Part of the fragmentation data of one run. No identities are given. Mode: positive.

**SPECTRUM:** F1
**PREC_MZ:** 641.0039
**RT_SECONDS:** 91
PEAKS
355.0588,11
420.8462,11
495.2232,9
574.7742,9
602.0223,100
603.0255,34
622.0327,15
623.0477,9
638.1294,16

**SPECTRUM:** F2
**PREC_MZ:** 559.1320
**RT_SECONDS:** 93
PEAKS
207.0776,5
220.9154,6
378.8271,5
425.8630,5
436.8955,5
559.1298,100

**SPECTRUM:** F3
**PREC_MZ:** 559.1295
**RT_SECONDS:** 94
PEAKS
290.0883,4
358.9047,4
363.8510,4
369.3666,3
410.8976,3
559.1306,100

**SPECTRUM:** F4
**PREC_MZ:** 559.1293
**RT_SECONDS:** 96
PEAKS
136.8930,4
298.8828,4
559.1297,100

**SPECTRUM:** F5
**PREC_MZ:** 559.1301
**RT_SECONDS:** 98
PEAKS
559.1296,100

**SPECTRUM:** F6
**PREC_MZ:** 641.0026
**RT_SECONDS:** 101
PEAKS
368.9591,11
517.9905,11
602.0206,100
603.0240,16
622.0286,28

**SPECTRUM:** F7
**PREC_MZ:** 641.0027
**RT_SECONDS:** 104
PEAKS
518.0062,9
570.5076,10
577.1215,10
602.0242,100
603.0255,13
622.0326,18
638.1542,23
639.1315,9
640.9974,12

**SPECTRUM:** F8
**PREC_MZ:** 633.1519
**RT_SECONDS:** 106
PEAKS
623.0127,5
633.1473,100

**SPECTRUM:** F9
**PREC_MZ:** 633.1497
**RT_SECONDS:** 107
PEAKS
317.2007,4
602.0139,5
622.0267,6
633.1503,100

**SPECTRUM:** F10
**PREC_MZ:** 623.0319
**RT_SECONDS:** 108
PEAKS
269.9229,4
289.9294,5
290.9131,4
331.9429,10
351.9504,8
353.9453,4
393.9633,20
413.9694,11
415.9659,12
455.9828,17
457.9779,5
475.9891,21
477.9860,35
478.9830,5
540.0041,92
541.0054,11
558.0147,28
623.0318,100

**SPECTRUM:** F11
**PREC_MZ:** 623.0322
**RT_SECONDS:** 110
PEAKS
287.9343,4
289.9305,5
331.9431,11
351.9507,6
353.9460,4
393.9628,20
413.9709,11
415.9655,12
455.9838,16
457.9769,6
475.9893,20
477.9850,34
540.0040,86
541.0071,10
558.0147,30
623.0317,100

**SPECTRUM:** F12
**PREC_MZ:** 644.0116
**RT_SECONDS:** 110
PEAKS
345.3669,6
412.9568,6
455.9787,9
582.0184,15
602.0251,44
622.0247,10
637.9835,8
644.0089,100

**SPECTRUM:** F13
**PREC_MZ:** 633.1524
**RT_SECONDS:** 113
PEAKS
318.9702,5
326.8649,5
357.0548,5
360.8576,5
622.0399,13
633.1501,100

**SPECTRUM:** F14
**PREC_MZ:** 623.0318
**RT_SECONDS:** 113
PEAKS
269.9231,4
287.9345,4
289.9305,6
290.9148,4
331.9419,11
351.9505,7
373.9576,4
393.9630,19
413.9691,14
415.9659,13
455.9822,17
457.9782,6
475.9894,19
477.9854,33
540.0034,86
541.0076,11
558.0145,26
623.0314,100

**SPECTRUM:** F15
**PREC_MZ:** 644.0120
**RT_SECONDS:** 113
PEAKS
237.0591,5
314.8858,6
317.9993,7
391.9860,5
413.2061,9
435.9787,5
602.0228,28
622.0273,12
638.0099,5
644.0109,100

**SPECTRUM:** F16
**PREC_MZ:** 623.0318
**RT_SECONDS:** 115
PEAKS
289.9301,5
290.9164,4
331.9435,9
351.9493,7
373.9558,4
393.9632,19
413.9691,12
415.9657,11
455.9830,16
457.9792,4
475.9893,19
477.9856,31
540.0047,84
541.0063,9
558.0150,28
623.0315,100

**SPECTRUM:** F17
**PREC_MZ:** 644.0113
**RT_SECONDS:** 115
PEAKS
157.0007,6
413.2185,5
417.2852,5
516.9813,5
531.3174,5
582.0059,6
602.0194,28
644.0112,100

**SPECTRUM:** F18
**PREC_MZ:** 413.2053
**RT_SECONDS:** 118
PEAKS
177.0672,2
224.9211,2
262.0741,2
331.2073,2
337.1454,3
351.1677,2
369.1768,3
381.1809,16
382.1796,2
383.1872,1
413.2043,100

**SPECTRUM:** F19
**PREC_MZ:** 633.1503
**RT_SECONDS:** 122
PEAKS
180.9046,5
206.9118,5
325.1602,5
622.0213,6
633.1532,100

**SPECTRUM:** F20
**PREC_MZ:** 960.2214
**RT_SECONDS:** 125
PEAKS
158.9401,8
299.0528,5
339.1839,36
340.1875,14
341.1960,24
342.2018,7
357.1925,11
644.0087,100
645.0111,15

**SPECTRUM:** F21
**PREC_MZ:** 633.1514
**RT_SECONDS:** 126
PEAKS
320.0874,4
622.0285,5
633.1495,100

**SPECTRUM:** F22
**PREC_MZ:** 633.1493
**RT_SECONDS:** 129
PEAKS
270.8851,4
556.9705,4
633.1479,100

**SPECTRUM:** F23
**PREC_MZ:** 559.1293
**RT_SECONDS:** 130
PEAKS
422.8820,4
559.1284,100

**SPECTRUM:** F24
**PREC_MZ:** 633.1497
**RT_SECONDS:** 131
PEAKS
226.9392,5
253.1806,6
361.0167,6
395.0253,5
415.1431,6
443.1614,5
622.0128,7
631.1704,6
633.1514,100

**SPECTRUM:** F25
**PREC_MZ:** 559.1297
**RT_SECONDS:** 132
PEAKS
220.9169,4
286.9865,4
328.8881,5
458.9619,4
512.3416,4
538.0869,4
559.1296,100

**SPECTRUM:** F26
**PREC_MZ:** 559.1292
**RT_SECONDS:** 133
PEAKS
237.0932,4
298.9049,6
559.1307,100

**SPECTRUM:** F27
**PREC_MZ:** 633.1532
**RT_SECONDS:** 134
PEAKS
357.0585,6
482.0253,6
504.8594,5
622.0431,7
633.1511,100

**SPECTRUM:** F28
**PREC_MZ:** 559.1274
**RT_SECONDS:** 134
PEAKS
220.9316,5
286.9906,4
396.8793,4
559.1281,100

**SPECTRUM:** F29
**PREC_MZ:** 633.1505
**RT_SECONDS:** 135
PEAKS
402.8173,5
622.0265,11
631.1740,7
633.1486,100

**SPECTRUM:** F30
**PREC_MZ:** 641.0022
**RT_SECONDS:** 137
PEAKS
462.8321,13
496.7975,11
539.9923,11
577.8318,10
602.0203,100
603.0236,24
622.0239,15
638.1481,14
641.0032,11

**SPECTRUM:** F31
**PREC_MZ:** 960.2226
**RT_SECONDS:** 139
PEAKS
158.9401,5
339.1815,43
340.1847,11
341.2004,26
343.2102,5
357.1911,14
622.0328,7
644.0119,100
645.0132,12

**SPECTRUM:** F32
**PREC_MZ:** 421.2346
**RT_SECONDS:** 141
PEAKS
177.0660,100
178.0676,10
207.0793,58
208.0811,5
253.1249,6
283.1368,10
329.1806,3

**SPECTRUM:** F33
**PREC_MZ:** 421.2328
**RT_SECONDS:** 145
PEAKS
130.9760,4
166.9985,4
177.0666,100
178.0671,7
207.0792,61
208.0814,5
248.9644,4
253.1259,6
313.1893,8
329.1884,4
331.1967,4
359.2338,3
419.1890,4

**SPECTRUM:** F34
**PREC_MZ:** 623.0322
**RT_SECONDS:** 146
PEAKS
269.9225,4
289.9291,6
290.9151,4
331.9436,10
351.9507,8
393.9637,17
413.9705,12
415.9665,11
455.9826,16
457.9781,5
475.9886,19
477.9850,32
540.0036,85
541.0069,10
558.0140,26
623.0316,100

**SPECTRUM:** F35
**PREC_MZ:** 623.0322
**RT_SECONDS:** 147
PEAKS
269.9215,4
289.9300,6
331.9434,11
351.9508,8
353.9446,4
373.9556,4
393.9635,20
413.9703,13
415.9647,13
455.9831,20
457.9778,5
475.9892,23
477.9852,35
478.9841,4
540.0041,96
541.0059,11
558.0146,29
623.0312,100

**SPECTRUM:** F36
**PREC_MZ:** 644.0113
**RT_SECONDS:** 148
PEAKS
602.0308,30
603.0443,6
622.0375,15
644.0110,100

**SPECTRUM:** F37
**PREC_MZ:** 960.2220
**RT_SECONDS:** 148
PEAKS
339.1811,63
340.1849,13
341.1975,19
342.2002,6
359.0162,5
644.0159,100
645.0150,10

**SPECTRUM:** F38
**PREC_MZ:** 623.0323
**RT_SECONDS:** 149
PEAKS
289.9298,7
291.9261,4
331.9433,10
351.9503,8
353.9460,5
373.9554,4
393.9634,19
413.9702,15
415.9656,12
455.9820,18
457.9773,5
475.9898,21
477.9848,37
478.9853,4
540.0037,87
541.0076,11
558.0141,28
623.0323,100

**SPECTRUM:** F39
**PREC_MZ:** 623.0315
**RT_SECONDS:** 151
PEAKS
269.9225,4
289.9305,6
331.9442,9
351.9503,9
393.9628,17
413.9702,11
415.9658,12
455.9827,18
457.9795,5
475.9898,18
477.9848,34
540.0037,87
541.0074,9
558.0145,27
623.0317,100

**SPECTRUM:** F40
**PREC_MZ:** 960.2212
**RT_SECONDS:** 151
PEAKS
158.9380,7
226.9393,6
299.0478,7
339.1847,58
340.1913,16
341.1976,38
342.1976,11
355.0613,7
357.1917,12
416.0420,5
622.0407,5
644.0103,100
645.0117,17

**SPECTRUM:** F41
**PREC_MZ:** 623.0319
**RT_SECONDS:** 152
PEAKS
289.9307,7
331.9434,10
351.9503,8
353.9461,4
393.9628,20
413.9698,11
415.9663,13
455.9828,17
457.9783,5
475.9889,18
477.9857,33
478.9821,4
540.0037,87
541.0073,10
558.0157,29
623.0316,100

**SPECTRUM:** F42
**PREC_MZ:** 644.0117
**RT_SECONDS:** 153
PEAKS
540.0088,6
550.9164,6
602.0202,36
603.0411,6
610.4933,5
644.0077,100

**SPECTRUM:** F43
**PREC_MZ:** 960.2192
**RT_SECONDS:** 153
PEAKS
336.9503,5
339.1813,42
340.1869,13
341.1981,18
342.2059,6
343.1886,5
357.1978,6
429.0830,5
644.0126,100
645.0113,20
766.6783,6

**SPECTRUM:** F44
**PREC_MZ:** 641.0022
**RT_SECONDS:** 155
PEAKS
221.9976,13
288.9101,13
508.7383,15
602.0215,100
603.0090,21
622.0369,18
623.0346,16
641.0048,17

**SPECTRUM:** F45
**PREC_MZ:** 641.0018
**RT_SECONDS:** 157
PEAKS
132.9609,11
245.0181,12
489.4678,13
540.0057,12
582.0061,20
602.0243,100
603.0204,31
622.0300,33
638.1429,15

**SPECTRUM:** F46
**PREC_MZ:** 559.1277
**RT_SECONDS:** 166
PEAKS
317.9905,4
426.3531,5
440.9613,5
559.1290,100

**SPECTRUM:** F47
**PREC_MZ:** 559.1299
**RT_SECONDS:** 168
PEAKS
236.1827,9
472.8226,4
559.1304,100

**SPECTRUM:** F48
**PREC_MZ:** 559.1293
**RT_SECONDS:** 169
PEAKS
498.8262,4
559.1296,100

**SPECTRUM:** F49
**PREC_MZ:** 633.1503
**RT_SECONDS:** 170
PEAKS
158.9409,7
239.1077,7
475.2156,5
622.0193,5
633.1469,100

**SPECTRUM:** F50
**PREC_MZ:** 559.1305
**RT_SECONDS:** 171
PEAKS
529.4517,4
559.1312,100

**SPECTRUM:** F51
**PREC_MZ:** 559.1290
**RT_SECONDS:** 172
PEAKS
133.9402,5
414.5447,6
559.1292,100

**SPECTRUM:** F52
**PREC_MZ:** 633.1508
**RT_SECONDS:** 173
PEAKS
207.0787,6
269.1236,5
622.0192,8
633.1483,100

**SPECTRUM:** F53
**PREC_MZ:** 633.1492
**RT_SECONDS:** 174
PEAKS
177.0683,6
207.0827,5
283.1353,4
331.6623,4
339.1866,5
622.0368,5
633.1504,100

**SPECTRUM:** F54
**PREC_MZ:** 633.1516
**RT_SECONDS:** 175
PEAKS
163.0486,6
195.0770,6
207.0824,6
283.1399,8
486.7966,4
544.8056,5
622.0298,4
623.0244,4
633.1523,100

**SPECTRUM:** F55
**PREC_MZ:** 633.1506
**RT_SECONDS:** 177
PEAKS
177.0639,14
207.0767,10
283.1304,6
355.0931,5
523.1346,6
633.1507,100

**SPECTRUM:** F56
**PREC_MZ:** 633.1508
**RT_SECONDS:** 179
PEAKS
207.0767,7
283.1391,4
300.8967,4
301.0497,5
315.9819,4
456.8452,5
512.0132,6
592.0465,4
622.0399,5
623.0059,5
631.1849,4
633.1522,100

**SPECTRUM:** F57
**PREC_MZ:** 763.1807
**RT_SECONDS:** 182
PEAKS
140.0387,22
150.0205,5
282.0445,7
299.0447,7
345.9694,6
355.0625,8
356.0610,16
357.0577,7
361.0165,6
417.0342,6
486.7083,6
763.1826,100

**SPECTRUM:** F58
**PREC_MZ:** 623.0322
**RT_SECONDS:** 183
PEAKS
289.9302,6
331.9426,10
351.9509,8
353.9463,4
373.9550,4
393.9635,21
395.9588,4
413.9693,13
415.9651,12
455.9821,18
457.9773,5
475.9890,16
477.9842,34
478.9854,4
540.0042,88
541.0061,10
558.0153,28
623.0322,100

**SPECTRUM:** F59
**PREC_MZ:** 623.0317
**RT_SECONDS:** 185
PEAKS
289.9308,6
290.9138,4
329.9469,4
331.9436,13
351.9518,8
353.9466,4
393.9632,18
395.9596,4
413.9695,13
415.9663,11
455.9821,17
457.9777,6
475.9886,17
477.9852,32
540.0038,86
541.0065,9
558.0145,28
623.0319,100

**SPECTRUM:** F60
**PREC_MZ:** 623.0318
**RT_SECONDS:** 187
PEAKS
289.9293,5
290.9145,4
291.9253,4
331.9427,11
351.9506,7
393.9630,19
413.9713,11
415.9662,10
455.9815,18
457.9765,6
475.9888,20
477.9857,32
540.0037,89
541.0060,11
558.0144,29
623.0315,100

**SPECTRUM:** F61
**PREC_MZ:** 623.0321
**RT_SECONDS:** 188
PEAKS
289.9294,5
331.9427,9
351.9509,6
373.9561,4
393.9631,18
413.9705,11
415.9659,12
455.9836,15
457.9782,5
475.9899,18
477.9860,30
540.0040,84
541.0049,9
558.0153,27
623.0322,100

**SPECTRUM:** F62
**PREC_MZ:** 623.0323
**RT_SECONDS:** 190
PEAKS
289.9302,7
291.9260,4
329.9493,4
331.9441,11
351.9491,8
353.9463,4
373.9548,4
393.9630,22
413.9705,12
415.9656,14
455.9819,18
457.9779,5
475.9898,21
477.9853,34
540.0047,89
541.0063,11
558.0153,29
623.0325,100

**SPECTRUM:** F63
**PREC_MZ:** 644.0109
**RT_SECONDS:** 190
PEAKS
163.0486,9
195.0771,8
207.0801,19
225.0988,8
241.1211,5
283.1387,23
326.2056,6
414.8338,6
602.0220,28
602.8465,9
622.0350,9
644.0142,100

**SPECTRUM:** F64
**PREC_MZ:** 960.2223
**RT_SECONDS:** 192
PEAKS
158.9391,10
299.0480,5
339.1816,50
340.1886,8
341.1989,22
343.2038,5
357.1969,7
493.3369,5
622.0320,8
644.0107,100
645.0189,10
859.7786,5
942.5075,6
958.2858,5

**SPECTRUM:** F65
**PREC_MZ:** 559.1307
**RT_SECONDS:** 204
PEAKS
75.0134,5
145.0111,6
419.8506,6
520.7929,5
559.1284,100

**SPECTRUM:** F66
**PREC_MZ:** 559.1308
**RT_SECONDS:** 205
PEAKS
225.0302,6
559.1301,100

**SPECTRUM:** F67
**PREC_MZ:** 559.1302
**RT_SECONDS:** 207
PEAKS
402.8410,4
418.8055,4
472.9404,4
559.1293,100

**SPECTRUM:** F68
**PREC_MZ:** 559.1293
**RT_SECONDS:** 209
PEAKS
397.2471,6
444.9152,7
483.1698,5
559.1315,100

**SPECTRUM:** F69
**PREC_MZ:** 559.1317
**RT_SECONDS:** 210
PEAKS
296.1934,4
302.8763,5
394.8637,5
559.1301,100

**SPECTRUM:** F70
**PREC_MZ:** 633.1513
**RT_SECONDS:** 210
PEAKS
458.8491,5
633.1509,100

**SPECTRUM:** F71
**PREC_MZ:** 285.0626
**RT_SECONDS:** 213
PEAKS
148.9878,4
152.9931,6
158.9027,5
166.9941,3
198.8910,6
214.9317,3
242.0403,49
243.0462,8
270.0363,35
271.0374,7
283.0039,4
285.0618,100

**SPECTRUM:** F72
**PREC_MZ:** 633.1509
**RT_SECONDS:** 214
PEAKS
175.0070,4
298.8781,5
358.0669,4
622.0272,5
633.1506,100

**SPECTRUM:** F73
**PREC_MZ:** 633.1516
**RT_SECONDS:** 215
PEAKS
90.9421,5
315.1505,7
357.0496,4
622.0330,8
633.1471,100

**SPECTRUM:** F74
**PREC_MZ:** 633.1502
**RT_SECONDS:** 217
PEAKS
330.8787,5
460.8755,4
498.8181,4
534.8649,4
573.1601,4
633.1514,100

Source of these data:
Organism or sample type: Cyanobacteria
Instrument: maXis
Preparation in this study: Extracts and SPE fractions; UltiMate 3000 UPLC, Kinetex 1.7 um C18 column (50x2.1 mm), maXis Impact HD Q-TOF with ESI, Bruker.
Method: C18 reversed phase, ESI, maXis Q-TOF
Dataset: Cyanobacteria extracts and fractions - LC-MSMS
